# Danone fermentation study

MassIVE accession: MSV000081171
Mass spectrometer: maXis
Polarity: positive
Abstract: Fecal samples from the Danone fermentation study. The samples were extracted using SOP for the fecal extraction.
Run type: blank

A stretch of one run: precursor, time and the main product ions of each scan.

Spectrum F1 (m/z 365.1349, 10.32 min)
strong (>30%): 365.1345
medium (5-30%): 226.9514 158.9625 90.9769
weak (<5%): 243.0988 363.2477 227.9533 363.2230 159.9694

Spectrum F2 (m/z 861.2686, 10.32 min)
strong (>30%): 861.2659
medium (5-30%): 226.9520 859.6186 216.9217
weak (<5%): 158.9628 859.7161 264.7522 841.5671 841.9424 854.1168 276.9512 430.9079 793.8207 852.3766 351.2332 424.9485 661.9593 849.2149 852.9872 855.2560 857.2753 352.8997 719.5140 556.8776 698.4272 244.1756 362.9251 247.1194

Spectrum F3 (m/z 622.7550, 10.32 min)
strong (>30%): 622.7578 619.3646 620.3661
medium (5-30%): 619.4256 226.9543 216.9208 362.9333 340.3603 352.8960 556.8737 618.7687 379.1711 515.3246 620.3163 158.9681 608.1595 311.2893 450.2869 145.8121 348.9741 573.3862 150.1291 227.9631 619.5725 226.8936 284.9121 448.9276 215.1658

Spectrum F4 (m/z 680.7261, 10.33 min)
strong (>30%): 365.1373 680.7201 337.1035 677.4167 678.4150
medium (5-30%): 226.9519 366.1497 663.4570 631.3957 495.2662 551.3263 607.3918 664.4525 87.0462 367.1596 439.2158 158.9645 307.1037 135.0035 552.3401 293.1737 222.0864 676.8038 345.2282 90.9763 515.0660

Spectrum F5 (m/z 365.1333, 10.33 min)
strong (>30%): 365.1358
medium (5-30%): 90.9764 158.9628 226.9510
weak (<5%): 227.9612 363.2455 159.9672 363.2112 230.9764 363.1782 176.9807 226.9149

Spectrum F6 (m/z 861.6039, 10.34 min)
strong (>30%): 861.5997
medium (5-30%): 226.9527 859.6178 252.8763 465.2212
weak (<5%): 858.7249 420.8780 741.0597 803.2250 857.6796 488.8709 87.0432 515.0170 135.0012 505.3634 841.9186 857.8774 216.9286 859.1614 833.5132 860.0790 158.9109 342.2079 802.8698 830.1371 859.7222 262.0592 859.8945

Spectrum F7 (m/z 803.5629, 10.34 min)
strong (>30%): 803.5532 226.9507
medium (5-30%): 158.9629 430.9107 498.9191 498.8909 362.9297 801.5416 136.1093 782.8583 150.1262 783.8799
weak (<5%): 800.8835 200.9826 744.1646 796.3463 789.5779 801.0656 117.0866 90.9775 297.0109 632.4434 269.0090 566.8853 634.8726 798.4491 327.2709 559.3600

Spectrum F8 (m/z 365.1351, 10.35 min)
strong (>30%): 365.1362
medium (5-30%): 226.9511 90.9766 158.9634
weak (<5%): 363.2439 227.9546 184.8934 91.9782 162.9967 101.0710 297.0305

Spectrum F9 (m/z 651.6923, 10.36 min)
strong (>30%): 337.1017 651.6939
medium (5-30%): 338.1104 226.9509 447.8997 430.9249 648.4423 649.4366 379.9106 583.8819 649.5817 473.9796 243.9307 623.4444 498.9046
weak (<5%): 271.2103 518.9885 628.4323 311.2932 581.2385 648.3748 512.9516 258.1685 587.4716

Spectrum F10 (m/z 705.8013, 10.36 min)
strong (>30%): 705.8045 226.9489 430.9108 362.9276 365.1365
medium (5-30%): 158.9641 498.8984 686.8126 366.1420 566.8926 298.9727 704.1542 703.8112 686.1299 229.1409 363.9196 669.9290 690.4905 687.4620 702.5045 702.6073 230.9918
weak (<5%): 665.9652 703.4542 294.9294 433.9251 703.5679

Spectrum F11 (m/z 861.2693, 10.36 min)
strong (>30%): 861.2652
medium (5-30%): 226.9511 158.9630 857.7089 362.9284 859.5905 859.2886
weak (<5%): 815.6126 858.0702 352.9049 583.8926 858.6164 430.9242 840.3505 252.8820 495.8151 802.9045 447.2871 843.7313 440.8818 803.9061 858.5664 836.6003 332.1332 443.3243 842.8937 199.1576 397.2727

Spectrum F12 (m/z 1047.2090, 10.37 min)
strong (>30%): 1047.2095 226.9510 362.9264
medium (5-30%): 265.9622 430.9129 1024.1971 431.9240 298.9779 1045.2235 200.9546 301.2110 158.9626 117.9826 566.8924 234.2815 390.9640 294.9411 498.9080 867.0054 1023.4572
weak (<5%): 383.2510 671.0504 960.6353 1018.1799 771.8854 338.9441 435.8429 870.2639

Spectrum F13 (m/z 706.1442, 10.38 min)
strong (>30%): 706.1428 226.9511 430.9145
medium (5-30%): 365.1378 158.9641 362.9224 704.4683 498.9046 703.8021 686.1165
weak (<5%): 687.1435 90.9753 366.1392 294.9372 363.9258 566.8967 704.5829 702.4998 704.1401 704.2034 227.9564 186.1341 634.8720 337.1033 703.9729 365.0968

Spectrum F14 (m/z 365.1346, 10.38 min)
strong (>30%): 365.1356
medium (5-30%): 226.9504 158.9630 90.9765
weak (<5%): 228.9533 159.9664 295.0854 363.2192 164.0844 269.2293 363.1865

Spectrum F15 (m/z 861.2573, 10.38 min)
strong (>30%): 861.2629
medium (5-30%): 226.9535 859.5621
weak (<5%): 803.2195 859.6286 858.5685 579.4012 859.0756 158.9631 727.9810 859.6931 421.9541 815.5591 836.5322 835.7965 271.1560 556.8430 783.2123 857.5817 857.8674 171.1376 835.5649 859.3079 767.3491 775.1680 807.9124

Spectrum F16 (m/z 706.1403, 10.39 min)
strong (>30%): 706.1425 226.9504
medium (5-30%): 430.9152 365.1373 704.4826 362.9286 294.9370 704.1548 498.9037
weak (<5%): 703.8281 90.9768 158.9649 687.1526 690.7979 287.1953 702.5065 703.0130 670.4541 432.9088 566.8826 265.9594 643.2247

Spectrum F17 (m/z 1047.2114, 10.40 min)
strong (>30%): 1047.2061
medium (5-30%): 226.9506 430.9150 1023.7029 1044.2073 1044.7197 1024.6968 362.9146 158.9632 1024.1959 1044.5048
weak (<5%): 838.8190 107.9690 256.9631 216.9184 229.1354 773.7761 1017.6969 1023.6136 1043.8319 295.9390 362.8799 838.8517 1043.7819 431.9073 584.3901 907.6257 915.8544

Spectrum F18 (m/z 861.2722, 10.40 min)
strong (>30%): 861.2662
medium (5-30%): 226.9511
weak (<5%): 157.1042 835.5761 430.9088 158.9616 115.9246 857.4907 313.1913 362.9277 420.8877 859.0947 859.7548 802.8864 286.9067 306.2201 371.2388 422.8879 783.6675 839.8199 409.7873 856.2614 87.0470 729.0005 857.7117 652.3649 854.3320 314.2180

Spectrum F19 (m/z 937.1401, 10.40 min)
strong (>30%): 226.9518 937.1403 634.8745
medium (5-30%): 362.9355 158.9628 430.9144 914.1433 880.5891 919.0544 913.6827 932.6434 934.7696 913.6243 933.7977 161.0204 901.5922 915.6849 566.8734 90.9740 921.4198 914.6547 498.9041 595.4028 559.5023 650.4680 705.8192 933.5781 256.9618

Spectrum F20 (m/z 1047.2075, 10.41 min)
strong (>30%): 1047.2075
medium (5-30%): 226.9533 362.9258 1023.6906 158.9654 1045.2202 1044.2384 430.9086 1024.1936 1044.7404
weak (<5%): 838.8459 1024.6982 702.8571 431.9200 226.9277 129.9839 498.8984 452.3033 994.6837 1038.0084 1017.6608 1032.7036 269.1266 1043.8169 337.1135 780.9374 978.7740 200.9539

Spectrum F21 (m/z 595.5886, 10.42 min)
strong (>30%): 226.9494 362.9254 158.9635
medium (5-30%): 90.9770 310.3350 337.0999 537.5671 294.9388 366.1349 395.3839 311.3027 323.0554 326.8861 595.5845 592.3940 283.2849 184.9790 174.1038 282.2780 346.9406 526.8355 351.3003 381.0477 185.1188 430.9101 203.1170 283.2624 325.2088

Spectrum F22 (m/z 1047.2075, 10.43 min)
strong (>30%): 1047.2042
medium (5-30%): 226.9507 1023.6882 362.9245 430.9142 559.5207
weak (<5%): 158.9700 1045.2509 1024.1967 770.8431 1018.1713 294.9373 506.0388 1018.6740 200.9534 505.1081 1024.9760 1042.7664 909.9987 1044.1910 1044.7682 384.8461 711.5024 1025.1617 1025.2217 367.9843 746.6412 758.2728

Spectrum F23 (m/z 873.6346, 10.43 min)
strong (>30%): 559.5168
medium (5-30%): 560.5214 226.9519 561.5253
weak (<5%): 337.1009 430.9124

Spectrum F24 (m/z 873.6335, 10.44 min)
strong (>30%): 559.5162 560.5218
medium (5-30%): 226.9518 566.8909 561.5217 158.9652 870.5916
weak (<5%): 337.1092

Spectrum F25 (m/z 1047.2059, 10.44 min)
strong (>30%): 1047.2085
medium (5-30%): 226.9507 1044.7188
weak (<5%): 1023.7216 430.9124 1024.1993 1025.1979 1044.2341 1024.6875 730.5711 198.1273 1045.2478 243.9404 559.5081 362.9301 906.8337 343.2538 634.8915 730.6395 560.5056 227.0459 744.8759 365.1352 960.0955 995.1862 494.0936 172.9825 294.9309

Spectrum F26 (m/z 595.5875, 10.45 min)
strong (>30%): 226.9519 158.9651
medium (5-30%): 430.9199 362.9284 256.9666 392.9431 593.4048 330.3458 538.5382 537.5640 528.9969 282.2803 362.8802 90.9738 341.3647 459.0344 554.0786 439.0166 250.1568 480.9404 284.2972 249.1517 320.8607 243.9437 324.9480 456.9110 461.2776 124.0964

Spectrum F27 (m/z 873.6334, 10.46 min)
strong (>30%): 559.5194 560.5203
medium (5-30%): 226.9496 561.5237 158.9649 430.9093 559.4584 362.9270
weak (<5%): 870.5874

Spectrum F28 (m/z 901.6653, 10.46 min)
strong (>30%): 559.5192 899.9583 226.9486 899.6330
medium (5-30%): 560.5200 362.9275 561.5233 365.1287 158.9623 559.4612 898.6102 430.9123 887.3917
weak (<5%): 849.5946 899.2786 861.2473 897.6860

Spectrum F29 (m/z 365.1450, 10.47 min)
strong (>30%): 90.9761 158.9636 226.9516
medium (5-30%): 363.2444 162.9979 227.9504 159.9592
weak (<5%): 363.1749

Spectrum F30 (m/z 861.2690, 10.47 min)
strong (>30%): 861.2665
medium (5-30%): 859.6163 226.9538
weak (<5%): 158.9640 559.5243 859.5411 362.9279 841.2288 430.9074 858.5689 216.9233 699.9835 795.5264 163.0060 699.4799 774.2690 485.9990 554.3713 858.1927 802.9976 283.0927 525.3679 583.8709 549.4374 803.2268 90.9806 798.2252 617.1030

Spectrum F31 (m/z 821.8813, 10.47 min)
strong (>30%): 821.8895 226.9487 158.9619
medium (5-30%): 802.9003 803.2282 101.0718 806.5569 820.2372 803.5761 819.5923 559.5196 280.9949 181.1271 718.7718 804.2233 726.0995 802.5316 803.8945 818.5886 547.9003 819.2470 334.8803 430.8805 615.0317 264.1757 580.0696 156.1349 686.4435

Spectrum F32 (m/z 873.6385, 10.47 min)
strong (>30%): 559.5184 560.5231 226.9523
medium (5-30%): 430.9144 561.5237 871.7202 870.5895 362.9341 158.9632 212.1642

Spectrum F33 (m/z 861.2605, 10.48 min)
strong (>30%): 861.2675
medium (5-30%): 226.9522 859.6199
weak (<5%): 859.2731 158.9612 430.9108 858.5812 671.4726 803.8879 305.8714 857.6549 858.6223 859.7291 506.3464 857.5767 802.8638 559.5167 845.9273 429.2918 737.5081 803.2343 320.8640 822.2167 858.6685 859.0908 828.1742 505.3461 853.5830

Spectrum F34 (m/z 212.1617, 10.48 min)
strong (>30%): 130.0865 212.1623
medium (5-30%): 130.0520
weak (<5%): 83.0839

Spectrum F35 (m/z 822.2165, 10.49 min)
strong (>30%): 822.2224 226.9512 802.8925 803.5455 802.5256 803.2137
medium (5-30%): 820.5543 803.2504 559.5057 150.1243 379.8871 158.9628 685.4435 686.4409 819.1572 498.9027 361.2577 362.9221 412.9573 430.9096 680.7209 690.1784 801.5751 515.7803 681.4733 806.4246 277.1757 373.2410

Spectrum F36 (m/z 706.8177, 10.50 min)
strong (>30%): 706.8188
medium (5-30%): 226.9515 704.4752 365.1348 704.9624 430.9115 362.9214 158.9633
weak (<5%): 704.6030 704.8328 703.8237 704.0121 704.1774 498.9214 705.1794 431.9109 703.5601 247.8274 186.1201

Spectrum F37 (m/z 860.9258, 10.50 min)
strong (>30%): 860.9298
medium (5-30%): 226.9506 158.9594 438.2841
weak (<5%): 525.8517 722.9851 859.2952 857.6680 345.0952 857.7236 90.9742 298.9691 306.3765 859.2214 579.4046 661.4517 467.8096 836.3507 853.5752 741.6955 583.9000 858.5291 836.7854 589.3873 789.3761 802.8434 858.5856

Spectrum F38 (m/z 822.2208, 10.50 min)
strong (>30%): 822.2198 226.9512 803.2144
medium (5-30%): 820.5624 802.8751 686.4614 803.5632 803.8830 158.9625 806.5624 820.2394 216.9208 786.5643 399.3136 685.4485 770.8362 301.2047 818.4775 528.3198 243.9376 819.6103 782.2834 819.9496 90.9790 87.0420 435.2957 702.6331 786.6190

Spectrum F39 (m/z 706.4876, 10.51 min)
strong (>30%): 706.4841
medium (5-30%): 226.9512 430.9127 158.9632 365.1382
weak (<5%): 90.9762 362.9264 704.4747 704.9398 431.9110 298.9667 703.5675 294.9363 244.1683 701.1393 686.4519 162.9947 621.4202 397.8249 704.1454 338.1108 686.1141 219.7506 252.9682 366.2633 568.8689

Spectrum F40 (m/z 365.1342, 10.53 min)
strong (>30%): 365.1350
medium (5-30%): 90.9764 226.9501 158.9640
weak (<5%): 227.9520 158.9366 243.0973 179.1053 282.9914 244.9622 81.0504 363.2206

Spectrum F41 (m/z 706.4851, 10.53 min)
strong (>30%): 706.4858
medium (5-30%): 226.9522 430.9136 365.1311 362.9226 704.4664
weak (<5%): 690.1323 90.9775 227.9522 81.0318 363.9312 158.9599 200.9508 117.0909 696.3458 566.8835 367.1441 515.3604 686.1177 690.7170 670.9663 273.2048 669.4283

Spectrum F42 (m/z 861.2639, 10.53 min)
strong (>30%): 861.2653
medium (5-30%): 226.9505 859.6120
weak (<5%): 158.9625 859.2798 841.5624 467.8138 362.9331 726.2507 679.4523 817.5731 843.9214 803.2169 803.8829 201.0701 421.9516 99.0789 559.5322 842.5671 751.3443 101.0714 823.4270 859.6888 485.1544 441.3244 849.2916 556.8438 796.5847

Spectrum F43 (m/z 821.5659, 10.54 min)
strong (>30%): 821.5553 226.9500
medium (5-30%): 803.2308 803.5549 785.5383 803.8892 802.8876 803.2960 685.4269 806.2137 295.8584 158.9622 799.7676 807.8307 312.3295 773.8438 430.9204 755.3547 786.0230 749.6074 818.6382 485.3592 792.0353 810.9628 819.9041 362.9232 757.5391 802.3104

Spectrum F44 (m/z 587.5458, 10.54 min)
strong (>30%): 587.5508
medium (5-30%): 226.9525 216.9225 448.9750 236.1541 313.0671 518.9752 310.3114 177.0192
weak (<5%): 228.9595 244.9707 245.0993 158.9600 566.8723 519.9797 87.0426 314.0732 227.9466 585.2885 585.3744 585.5552 183.0632 387.3235 585.5203 90.9752 101.0753 284.9359 327.0420

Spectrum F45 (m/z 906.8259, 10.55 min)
strong (>30%): 226.9515 362.9214
medium (5-30%): 430.9136 158.9609 634.8799 498.8958 566.8820 702.8736 903.6198 294.9444 770.8592 860.9254 560.5187 887.6289 902.6046 861.2663 903.1126 903.7587 873.5750 635.8780 904.8417 242.2874 561.5204 904.7443 559.5322 880.2491 771.8691 873.0968

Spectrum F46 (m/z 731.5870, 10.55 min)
strong (>30%): 226.9511 728.4889 727.9723 706.1467 706.8228 706.4855 705.8019 430.9122 707.1553 705.4673 687.4335
medium (5-30%): 335.2250 728.9864 707.4897 686.4182 729.6027 362.9318 729.5592 498.9029 87.0459 455.0218 431.9145 158.9624 714.4495 613.4075 90.9629 589.3541 727.4944

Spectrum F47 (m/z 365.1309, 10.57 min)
strong (>30%): 365.1349
medium (5-30%): 226.9509 90.9764 158.9636
weak (<5%): 227.9544 228.9541 363.1510 161.0152 295.0806

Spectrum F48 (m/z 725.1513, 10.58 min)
strong (>30%): 685.4351 725.1540 686.4341
medium (5-30%): 723.6052 706.1359 226.9535 706.4992 687.4515 705.4637 706.8322 705.7947 721.5073 721.4878 158.9673 216.9208 706.4587 707.1624 722.5033
weak (<5%): 700.0104 704.4768 184.8935 420.8840 429.2996 438.9196 680.9807 681.7186

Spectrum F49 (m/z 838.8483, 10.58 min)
strong (>30%): 226.9514 362.9256
medium (5-30%): 430.9106 702.8610 158.9627 566.8873 294.9404 634.8772 498.8950 821.8865 247.2109 359.2505 701.1879
weak (<5%): 365.1369 227.9495 837.3397 836.2610 226.9091 87.0436 363.9196 834.6816 638.8708 836.5775 770.8514 811.0538 835.5677

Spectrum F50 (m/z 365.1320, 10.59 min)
strong (>30%): 365.1352
medium (5-30%): 226.9511 90.9758 158.9625
weak (<5%): 91.9791 162.9961 227.9536 363.2499 296.9887 243.1056 129.9855 226.8882 247.1105 77.0319 323.1507

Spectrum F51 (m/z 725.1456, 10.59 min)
strong (>30%): 685.4364 725.1492 686.4379
medium (5-30%): 723.6011 706.1319 706.4801 226.9511 722.5023 723.5046 721.5165 705.8065 706.8139
weak (<5%): 158.9628 687.4227 487.3092
